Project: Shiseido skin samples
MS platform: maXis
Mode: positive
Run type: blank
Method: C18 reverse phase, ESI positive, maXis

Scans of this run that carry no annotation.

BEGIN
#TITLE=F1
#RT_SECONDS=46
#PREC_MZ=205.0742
{181.038, 100}
{84.959, 70}
{120.982, 19}
{145.024, 14}
{138.995, 13}
{163.024, 11}
{163.050, 11}
{165.994, 10}
{165.069, 10}
{163.075, 10}
END

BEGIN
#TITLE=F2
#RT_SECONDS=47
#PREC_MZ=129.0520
{129.050, 100}
{105.037, 25}
{106.040, 21}
END

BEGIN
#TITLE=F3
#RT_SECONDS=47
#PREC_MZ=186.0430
{163.046, 100}
{162.003, 91}
{104.027, 81}
{186.043, 69}
{181.033, 51}
{163.907, 18}
END

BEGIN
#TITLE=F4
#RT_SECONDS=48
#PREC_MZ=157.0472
{157.047, 100}
{120.986, 4}
{139.111, 4}
{125.042, 3}
{127.081, 3}
{102.093, 3}
{155.064, 2}
{84.961, 2}
{97.027, 1}
END

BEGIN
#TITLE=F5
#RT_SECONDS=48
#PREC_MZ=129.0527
{129.053, 100}
{128.110, 5}
{129.094, 5}
{128.064, 3}
END

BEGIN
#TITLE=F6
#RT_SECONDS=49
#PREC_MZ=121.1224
{121.124, 100}
{103.114, 67}
{79.075, 39}
{80.077, 9}
{81.026, 5}
END

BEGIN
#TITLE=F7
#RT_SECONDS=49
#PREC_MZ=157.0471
{157.046, 100}
{99.080, 3}
{151.024, 3}
{129.138, 3}
{98.984, 3}
{100.081, 2}
{102.091, 2}
{115.005, 1}
END

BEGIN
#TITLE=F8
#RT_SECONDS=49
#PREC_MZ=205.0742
{181.037, 100}
{163.027, 42}
{163.047, 39}
{102.970, 36}
{158.152, 29}
{99.003, 24}
{164.049, 23}
{205.071, 21}
{84.957, 20}
{121.008, 20}
END

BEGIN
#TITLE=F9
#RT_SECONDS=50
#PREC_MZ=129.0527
{129.051, 100}
{84.081, 5}
{111.087, 3}
END

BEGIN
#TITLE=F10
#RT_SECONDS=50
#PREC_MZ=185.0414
{185.041, 100}
{105.038, 15}
{102.959, 14}
{84.964, 13}
{179.022, 12}
{166.987, 12}
{162.008, 11}
{169.096, 11}
{126.850, 7}
END

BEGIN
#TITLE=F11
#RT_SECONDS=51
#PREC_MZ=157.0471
{157.047, 100}
{126.059, 5}
{102.085, 4}
END

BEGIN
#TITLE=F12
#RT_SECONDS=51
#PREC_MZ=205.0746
{181.035, 100}
{162.005, 45}
{84.960, 38}
{145.030, 25}
{115.075, 17}
{153.033, 17}
{99.006, 15}
{163.041, 14}
{101.059, 13}
{163.029, 13}
END

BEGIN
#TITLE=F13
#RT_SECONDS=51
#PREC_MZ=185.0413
{185.042, 100}
{102.971, 26}
{155.064, 25}
{167.106, 25}
{146.997, 24}
{162.001, 19}
{107.089, 19}
{99.005, 15}
{142.078, 12}
END

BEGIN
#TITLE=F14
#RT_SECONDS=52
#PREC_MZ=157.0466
{157.048, 100}
{139.110, 4}
{153.039, 3}
{87.031, 3}
{125.055, 2}
{96.045, 2}
{133.049, 2}
{81.068, 2}
{102.093, 2}
{97.067, 2}
END

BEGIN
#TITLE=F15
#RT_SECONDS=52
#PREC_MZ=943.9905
{943.987, 100}
{865.702, 7}
{775.153, 6}
{678.802, 5}
{791.179, 4}
{847.071, 4}
{764.663, 3}
{662.970, 2}
END

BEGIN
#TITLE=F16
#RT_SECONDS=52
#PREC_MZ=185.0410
{185.042, 100}
{124.040, 33}
{143.995, 29}
{107.091, 21}
END

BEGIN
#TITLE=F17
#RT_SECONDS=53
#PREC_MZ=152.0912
{135.064, 100}
{135.105, 53}
{135.042, 37}
{95.049, 26}
{152.093, 20}
{125.093, 17}
{136.106, 13}
{89.063, 13}
{124.999, 9}
END

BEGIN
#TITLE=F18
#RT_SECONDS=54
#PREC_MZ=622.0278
{622.027, 100}
{352.962, 16}
{448.837, 14}
{207.985, 14}
{214.988, 13}
{431.833, 13}
{477.989, 12}
{514.893, 11}
{393.973, 11}
{265.945, 11}
END

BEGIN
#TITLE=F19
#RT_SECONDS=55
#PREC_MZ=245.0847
{163.031, 100}
{203.033, 97}
{179.017, 73}
{202.041, 46}
{189.048, 44}
{75.043, 40}
{84.958, 38}
{111.122, 35}
{181.031, 33}
{143.998, 32}
END

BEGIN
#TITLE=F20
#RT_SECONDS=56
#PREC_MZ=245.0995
{181.036, 100}
{203.031, 81}
{245.098, 81}
{162.008, 75}
{143.996, 35}
{180.018, 28}
{179.025, 25}
{84.957, 23}
{163.031, 23}
{205.081, 19}
END

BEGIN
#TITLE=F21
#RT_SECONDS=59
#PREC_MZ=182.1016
{139.055, 100}
{163.029, 93}
{84.961, 73}
{120.985, 36}
{121.121, 34}
{119.070, 33}
{141.068, 32}
{115.019, 31}
{165.015, 30}
{124.046, 29}
END

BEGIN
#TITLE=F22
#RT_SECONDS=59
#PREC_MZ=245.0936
{143.997, 100}
{245.097, 96}
{181.036, 73}
{162.003, 49}
{203.027, 42}
{84.959, 36}
{184.971, 30}
{88.960, 30}
{163.030, 30}
{163.008, 27}
END

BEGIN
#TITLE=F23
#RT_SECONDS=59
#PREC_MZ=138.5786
{120.981, 100}
{121.102, 39}
{84.959, 26}
{102.964, 26}
END

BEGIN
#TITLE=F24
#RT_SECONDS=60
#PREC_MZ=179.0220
{84.961, 100}
{97.009, 58}
{179.020, 54}
{136.980, 27}
{163.028, 25}
{126.051, 23}
{163.135, 21}
{154.966, 20}
{139.051, 18}
{151.092, 18}
END

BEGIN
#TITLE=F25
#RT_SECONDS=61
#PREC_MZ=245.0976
{203.032, 100}
{143.996, 55}
{163.024, 54}
{179.021, 47}
{162.006, 43}
{181.038, 43}
{84.962, 32}
{185.188, 32}
{204.021, 25}
{109.104, 24}
END

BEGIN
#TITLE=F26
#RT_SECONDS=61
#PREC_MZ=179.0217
{84.961, 100}
{179.023, 64}
{121.085, 30}
{163.072, 27}
{105.037, 27}
{137.037, 24}
{139.035, 24}
{143.003, 22}
{161.016, 22}
{97.008, 22}
END

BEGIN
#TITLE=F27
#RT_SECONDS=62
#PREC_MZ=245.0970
{181.040, 100}
{143.996, 75}
{203.033, 70}
{163.027, 45}
{179.022, 31}
{125.985, 29}
{183.024, 29}
{162.009, 24}
{84.965, 21}
{150.103, 16}
END

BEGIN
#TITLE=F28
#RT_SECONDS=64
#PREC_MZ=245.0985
{203.034, 100}
{125.986, 67}
{205.097, 59}
{225.093, 59}
{127.020, 58}
{145.036, 53}
{162.007, 53}
{179.021, 52}
{209.149, 52}
{229.163, 52}
END

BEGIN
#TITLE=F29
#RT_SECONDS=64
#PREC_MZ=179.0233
{138.993, 100}
{161.010, 97}
{84.959, 92}
{97.006, 65}
{173.190, 65}
{163.002, 62}
{102.969, 56}
{154.965, 56}
{163.029, 46}
{137.010, 37}
END

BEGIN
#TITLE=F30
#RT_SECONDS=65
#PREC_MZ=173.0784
{173.075, 100}
{113.057, 23}
{113.133, 13}
END

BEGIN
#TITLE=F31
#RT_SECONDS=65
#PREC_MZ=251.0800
{181.039, 100}
{209.032, 54}
{163.027, 37}
{191.023, 23}
{84.961, 19}
{167.051, 15}
{209.097, 14}
{193.124, 12}
{223.080, 11}
{166.987, 10}
END

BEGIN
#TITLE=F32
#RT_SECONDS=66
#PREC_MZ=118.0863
{118.084, 100}
{77.058, 28}
{101.057, 16}
{76.779, 3}
END

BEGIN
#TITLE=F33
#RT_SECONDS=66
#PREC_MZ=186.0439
{84.960, 100}
{167.021, 48}
{164.094, 38}
{169.001, 35}
{120.983, 33}
{134.998, 30}
{168.049, 27}
{169.092, 26}
{128.075, 24}
END

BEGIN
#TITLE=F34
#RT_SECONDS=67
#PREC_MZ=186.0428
{163.032, 100}
{143.997, 88}
{162.010, 73}
{149.007, 72}
{167.014, 40}
END

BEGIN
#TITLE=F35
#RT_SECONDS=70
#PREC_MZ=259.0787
{174.983, 100}
{176.979, 89}
{194.991, 84}
{219.030, 40}
{221.061, 23}
{161.011, 22}
{259.076, 21}
{158.966, 17}
{233.105, 17}
{257.264, 16}
END

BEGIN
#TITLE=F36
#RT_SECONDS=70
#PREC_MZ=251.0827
{181.039, 100}
{163.026, 63}
{209.032, 45}
{145.017, 28}
{209.104, 26}
{84.961, 21}
{166.003, 20}
{199.050, 19}
{191.028, 18}
{193.000, 12}
END

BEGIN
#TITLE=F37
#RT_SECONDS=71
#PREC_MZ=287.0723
{184.970, 100}
{202.976, 27}
{160.013, 26}
{236.279, 20}
{204.980, 19}
{229.019, 18}
{147.965, 18}
{201.057, 15}
{271.222, 14}
{188.984, 14}
END

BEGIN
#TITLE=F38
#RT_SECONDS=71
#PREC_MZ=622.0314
{622.027, 100}
{269.936, 19}
{541.007, 17}
{477.981, 16}
{246.921, 15}
{518.366, 14}
{239.099, 13}
{422.795, 12}
{540.025, 12}
{243.939, 12}
END

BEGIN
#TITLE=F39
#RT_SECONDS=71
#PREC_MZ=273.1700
{233.095, 100}
{92.951, 97}
{243.072, 40}
{231.029, 37}
{142.976, 35}
{174.987, 35}
{212.093, 28}
{169.043, 28}
{255.166, 28}
{255.250, 14}
END

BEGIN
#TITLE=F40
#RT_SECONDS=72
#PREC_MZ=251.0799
{181.037, 100}
{209.031, 31}
{163.026, 21}
{191.026, 15}
{145.019, 15}
{168.032, 12}
{166.058, 12}
{205.070, 11}
{101.057, 7}
{147.991, 7}
END

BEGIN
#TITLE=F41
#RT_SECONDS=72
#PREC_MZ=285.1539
{184.969, 100}
{243.107, 62}
{113.063, 40}
{245.027, 39}
{109.100, 32}
{175.038, 31}
{267.153, 29}
{244.052, 26}
{197.024, 25}
{241.030, 25}
END

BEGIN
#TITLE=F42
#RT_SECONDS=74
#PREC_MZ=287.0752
{202.978, 100}
{116.966, 94}
{184.970, 75}
{208.927, 43}
{148.961, 40}
{243.106, 40}
{245.120, 38}
{187.075, 35}
{244.108, 33}
{129.048, 30}
END

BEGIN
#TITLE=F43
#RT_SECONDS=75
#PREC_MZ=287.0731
{184.970, 100}
{245.025, 46}
{215.034, 31}
{238.166, 29}
{220.933, 26}
{158.000, 24}
{202.989, 24}
{261.062, 24}
{241.084, 23}
{245.110, 23}
END

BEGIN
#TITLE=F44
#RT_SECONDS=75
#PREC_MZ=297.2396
{297.244, 100}
{149.022, 39}
{193.015, 29}
{295.200, 25}
{213.167, 23}
{216.972, 22}
{120.981, 20}
{221.074, 19}
{295.261, 17}
{191.026, 16}
END

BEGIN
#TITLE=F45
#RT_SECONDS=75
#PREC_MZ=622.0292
{622.031, 100}
{540.009, 36}
{314.955, 25}
{558.010, 23}
{484.018, 20}
{560.913, 20}
{415.983, 20}
{225.935, 18}
{444.848, 18}
{186.005, 16}
END

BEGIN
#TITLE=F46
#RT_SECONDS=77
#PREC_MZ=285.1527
{184.967, 100}
{243.108, 89}
{244.114, 73}
{227.017, 71}
{199.049, 40}
{242.107, 37}
{173.932, 36}
{169.081, 35}
{240.166, 34}
{117.968, 31}
END

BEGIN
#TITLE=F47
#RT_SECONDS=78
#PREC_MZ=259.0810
{176.979, 100}
{174.981, 63}
{194.990, 54}
{219.027, 47}
{259.079, 35}
{219.058, 20}
{161.010, 19}
{198.956, 15}
{212.997, 15}
{217.121, 15}
END

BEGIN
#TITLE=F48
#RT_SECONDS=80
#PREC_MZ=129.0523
{129.053, 100}
{75.547, 7}
END

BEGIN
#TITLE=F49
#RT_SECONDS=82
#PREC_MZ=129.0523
{129.051, 100}
{82.078, 18}
{114.040, 2}
END

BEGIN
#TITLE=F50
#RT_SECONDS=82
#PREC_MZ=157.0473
{157.047, 100}
{138.991, 15}
{110.019, 8}
{97.992, 4}
END

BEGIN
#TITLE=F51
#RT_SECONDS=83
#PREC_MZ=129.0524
{129.051, 100}
{102.064, 12}
{111.049, 8}
END

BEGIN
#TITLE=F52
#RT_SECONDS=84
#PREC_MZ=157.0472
{157.048, 100}
{112.075, 17}
{78.024, 15}
{139.042, 9}
END

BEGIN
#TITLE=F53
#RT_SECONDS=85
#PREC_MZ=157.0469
{157.047, 100}
{157.085, 25}
{156.101, 10}
{156.137, 5}
END

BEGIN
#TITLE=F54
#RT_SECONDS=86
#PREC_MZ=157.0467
{157.048, 100}
{120.984, 10}
{153.043, 9}
END

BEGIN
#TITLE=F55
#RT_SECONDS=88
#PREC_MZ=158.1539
{158.158, 100}
{102.092, 23}
{134.019, 21}
END

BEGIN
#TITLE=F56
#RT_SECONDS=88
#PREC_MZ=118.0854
{118.088, 100}
{100.077, 15}
END

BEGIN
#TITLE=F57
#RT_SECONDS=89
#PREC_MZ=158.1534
{158.155, 100}
{151.031, 9}
END

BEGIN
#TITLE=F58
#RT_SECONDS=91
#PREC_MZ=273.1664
{273.170, 100}
{209.955, 33}
{188.969, 27}
{186.046, 26}
{126.995, 22}
{198.997, 20}
{177.159, 19}
{221.920, 18}
{233.009, 18}
{171.983, 17}
END

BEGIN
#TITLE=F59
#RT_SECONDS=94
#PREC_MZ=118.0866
{118.083, 100}
{118.319, 8}
END

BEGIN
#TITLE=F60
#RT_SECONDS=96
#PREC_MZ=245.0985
{162.007, 100}
{245.099, 96}
{143.999, 78}
{179.024, 66}
{203.034, 62}
{181.034, 35}
{186.024, 26}
{84.958, 25}
{84.967, 23}
{138.997, 22}
END

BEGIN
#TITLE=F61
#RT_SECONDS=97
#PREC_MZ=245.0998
{162.010, 100}
{245.098, 83}
{143.996, 61}
{181.040, 50}
{179.022, 43}
{203.033, 34}
{84.960, 26}
{153.128, 18}
{223.093, 18}
{205.090, 15}
END

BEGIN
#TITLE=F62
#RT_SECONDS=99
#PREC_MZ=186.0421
{163.038, 100}
{181.044, 81}
{102.971, 64}
{88.949, 52}
{130.052, 45}
{138.998, 38}
END

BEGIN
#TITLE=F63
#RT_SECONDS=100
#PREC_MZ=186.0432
{162.017, 100}
{96.034, 63}
{116.002, 62}
{167.019, 57}
{107.087, 55}
{125.053, 51}
{167.158, 14}
{165.853, 9}
{167.124, 7}
END

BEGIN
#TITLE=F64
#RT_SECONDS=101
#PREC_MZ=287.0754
{184.972, 100}
{159.005, 23}
{242.084, 23}
{118.960, 22}
{243.117, 22}
{243.155, 22}
{202.983, 21}
{200.923, 19}
{201.062, 18}
{265.028, 17}
END

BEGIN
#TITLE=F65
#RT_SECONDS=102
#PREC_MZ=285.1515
{184.969, 100}
{201.057, 59}
{221.979, 29}
{195.909, 27}
{243.105, 26}
{160.016, 23}
{243.080, 23}
{159.011, 22}
{203.064, 20}
{226.009, 20}
END

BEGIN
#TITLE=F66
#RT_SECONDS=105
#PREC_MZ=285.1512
{184.967, 100}
{243.109, 99}
{201.061, 46}
{138.987, 35}
{208.970, 33}
{178.031, 24}
{244.102, 22}
{156.998, 21}
{245.018, 21}
{243.176, 21}
END

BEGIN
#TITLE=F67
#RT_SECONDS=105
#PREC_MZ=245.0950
{245.095, 100}
{181.041, 89}
{162.010, 51}
{203.035, 40}
{163.031, 39}
{179.023, 30}
{143.997, 29}
{161.011, 28}
{84.960, 26}
{188.141, 19}
END

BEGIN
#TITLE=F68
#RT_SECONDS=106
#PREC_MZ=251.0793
{181.038, 100}
{163.028, 46}
{145.019, 32}
{209.031, 30}
{84.960, 18}
{191.024, 13}
{180.018, 11}
{179.025, 11}
{167.029, 10}
{162.013, 10}
END

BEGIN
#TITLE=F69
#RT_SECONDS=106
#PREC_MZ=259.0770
{174.986, 100}
{176.981, 75}
{194.991, 62}
{179.024, 33}
{219.027, 26}
{217.035, 24}
{259.075, 18}
{179.127, 16}
{161.011, 16}
{211.026, 14}
END

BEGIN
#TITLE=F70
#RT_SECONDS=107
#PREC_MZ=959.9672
{959.975, 100}
{957.993, 25}
{552.713, 23}
{181.079, 21}
{827.674, 19}
{402.838, 19}
{772.665, 16}
{877.675, 14}
{660.722, 10}
{452.176, 6}
END

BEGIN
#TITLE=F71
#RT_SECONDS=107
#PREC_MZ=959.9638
{959.961, 100}
{736.637, 28}
{851.219, 27}
{736.859, 26}
{754.691, 22}
{866.562, 21}
{820.732, 20}
{957.994, 20}
{834.813, 20}
{678.746, 17}
END

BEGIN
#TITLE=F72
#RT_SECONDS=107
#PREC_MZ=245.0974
{245.097, 100}
{162.008, 81}
{203.032, 68}
{84.960, 64}
{181.037, 46}
{143.995, 35}
{145.035, 29}
{179.020, 26}
{201.043, 14}
{219.086, 14}
END

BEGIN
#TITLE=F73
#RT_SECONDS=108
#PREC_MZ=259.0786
{174.985, 100}
{217.029, 39}
{194.993, 36}
{176.983, 25}
{219.060, 24}
{219.024, 20}
{259.080, 18}
{158.971, 12}
{195.031, 12}
{177.978, 11}
END

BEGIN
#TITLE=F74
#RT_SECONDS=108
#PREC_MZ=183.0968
{99.004, 100}
{164.029, 35}
{143.998, 33}
{84.958, 25}
{95.049, 24}
{117.014, 24}
{121.101, 22}
{167.106, 17}
{97.007, 16}
{179.021, 9}
END

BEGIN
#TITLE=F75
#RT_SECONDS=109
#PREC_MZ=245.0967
{203.031, 100}
{143.996, 99}
{181.042, 96}
{84.960, 47}
{162.010, 37}
{99.085, 31}
{179.026, 27}
{203.004, 26}
{163.031, 19}
{187.079, 18}
END

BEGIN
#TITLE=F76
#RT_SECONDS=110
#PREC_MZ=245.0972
{245.099, 100}
{203.032, 53}
{181.035, 39}
{162.007, 32}
{179.027, 24}
{186.040, 17}
{120.979, 12}
{163.025, 11}
{161.051, 10}
{139.075, 10}
END

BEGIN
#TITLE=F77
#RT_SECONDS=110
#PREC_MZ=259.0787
{176.983, 100}
{158.970, 92}
{179.019, 77}
{259.075, 67}
{194.994, 66}
{174.984, 64}
{219.025, 60}
{198.960, 44}
{157.975, 41}
{217.040, 39}
END

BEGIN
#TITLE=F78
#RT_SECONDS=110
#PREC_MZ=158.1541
{158.155, 100}
{102.090, 14}
END

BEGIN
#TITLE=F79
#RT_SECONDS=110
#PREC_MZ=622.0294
{622.023, 100}
{294.903, 12}
{412.755, 12}
{543.100, 11}
{269.962, 10}
{458.360, 10}
{559.983, 10}
{551.255, 9}
{289.954, 9}
{247.940, 8}
END

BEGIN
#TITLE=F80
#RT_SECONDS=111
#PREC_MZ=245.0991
{245.100, 100}
{181.035, 47}
{179.023, 29}
{163.028, 21}
{203.026, 19}
{185.042, 17}
{125.987, 16}
{161.016, 15}
{162.006, 15}
{184.967, 13}
END

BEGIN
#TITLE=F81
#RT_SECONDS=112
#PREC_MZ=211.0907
{126.997, 100}
{195.122, 46}
{168.030, 33}
{108.994, 21}
{150.025, 21}
{168.995, 18}
{145.008, 17}
{175.082, 17}
{99.006, 13}
END

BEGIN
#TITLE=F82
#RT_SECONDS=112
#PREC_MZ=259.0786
{176.980, 100}
{179.021, 64}
{174.985, 63}
{194.990, 36}
{161.008, 23}
{259.078, 22}
{237.044, 19}
{138.962, 14}
{217.028, 14}
{201.046, 13}
END

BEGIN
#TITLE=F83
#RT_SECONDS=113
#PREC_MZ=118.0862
{118.087, 100}
{92.057, 21}
END

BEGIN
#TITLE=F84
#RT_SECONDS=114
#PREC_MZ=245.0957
{245.099, 100}
{181.038, 90}
{162.006, 88}
{163.026, 53}
{84.958, 16}
{205.102, 16}
{179.013, 15}
{180.022, 15}
{163.056, 14}
{165.997, 14}
END

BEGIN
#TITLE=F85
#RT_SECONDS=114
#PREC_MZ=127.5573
{127.107, 100}
END

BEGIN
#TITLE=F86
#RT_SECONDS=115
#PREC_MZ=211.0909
{127.003, 100}
{145.010, 89}
{211.088, 55}
{99.006, 54}
{169.041, 48}
{95.050, 35}
{170.053, 35}
{105.033, 33}
{193.138, 33}
{193.106, 32}
END

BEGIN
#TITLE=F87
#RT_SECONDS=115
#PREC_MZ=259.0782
{174.985, 100}
{194.995, 81}
{176.983, 61}
{259.079, 60}
{219.028, 55}
{217.039, 54}
{158.972, 53}
{179.024, 42}
{142.998, 40}
{161.013, 38}
END

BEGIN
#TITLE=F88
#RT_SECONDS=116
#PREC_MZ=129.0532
{129.052, 100}
{129.092, 15}
{128.069, 10}
END

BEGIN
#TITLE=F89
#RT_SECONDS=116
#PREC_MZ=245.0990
{143.995, 100}
{181.037, 96}
{245.099, 74}
{163.028, 64}
{84.961, 47}
{161.011, 39}
{162.006, 29}
{143.003, 26}
{180.020, 26}
{203.040, 26}
END

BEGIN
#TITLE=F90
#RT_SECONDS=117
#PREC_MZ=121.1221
{121.122, 100}
{103.113, 75}
{79.073, 25}
{84.961, 14}
{80.075, 4}
END

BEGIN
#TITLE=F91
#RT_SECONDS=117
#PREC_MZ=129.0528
{129.053, 100}
{112.073, 9}
END

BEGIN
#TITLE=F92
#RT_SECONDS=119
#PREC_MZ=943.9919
{943.989, 100}
{874.646, 11}
{719.653, 10}
{811.602, 6}
{548.855, 5}
{773.942, 5}
{408.797, 4}
{922.036, 4}
{877.601, 4}
{744.620, 4}
END

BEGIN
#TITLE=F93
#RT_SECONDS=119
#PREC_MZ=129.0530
{129.051, 100}
{111.078, 15}
END

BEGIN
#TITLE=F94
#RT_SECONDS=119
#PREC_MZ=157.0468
{157.048, 100}
{134.065, 19}
END

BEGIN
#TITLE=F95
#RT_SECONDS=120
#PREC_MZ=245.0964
{245.099, 100}
{181.036, 56}
{84.960, 55}
{163.035, 31}
{145.018, 27}
{204.025, 22}
{162.009, 19}
{176.034, 18}
{205.042, 17}
{129.050, 14}
END

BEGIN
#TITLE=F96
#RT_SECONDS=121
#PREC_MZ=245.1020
{245.098, 100}
{181.036, 69}
{179.024, 46}
{204.027, 28}
{161.010, 28}
{161.999, 25}
{120.089, 24}
{205.089, 23}
{161.039, 22}
{163.030, 22}
END

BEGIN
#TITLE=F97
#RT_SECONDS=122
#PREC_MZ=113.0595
{113.063, 100}
{109.634, 5}
END

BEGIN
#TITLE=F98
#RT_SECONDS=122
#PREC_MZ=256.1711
{239.150, 100}
{215.071, 27}
{133.087, 25}
{195.096, 22}
{229.070, 22}
{129.051, 19}
{173.035, 19}
{194.994, 18}
{221.194, 14}
{153.047, 13}
END

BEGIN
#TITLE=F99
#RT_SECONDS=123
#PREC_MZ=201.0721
{201.072, 100}
{154.134, 14}
{161.012, 13}
{179.023, 10}
{115.983, 7}
{131.003, 7}
{136.949, 7}
{179.005, 5}
END

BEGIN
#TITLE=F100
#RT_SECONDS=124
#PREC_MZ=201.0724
{201.075, 100}
{84.961, 22}
{185.115, 11}
{118.944, 11}
{177.979, 10}
{184.026, 10}
{133.017, 10}
{184.968, 9}
{183.065, 9}
{142.998, 9}
END
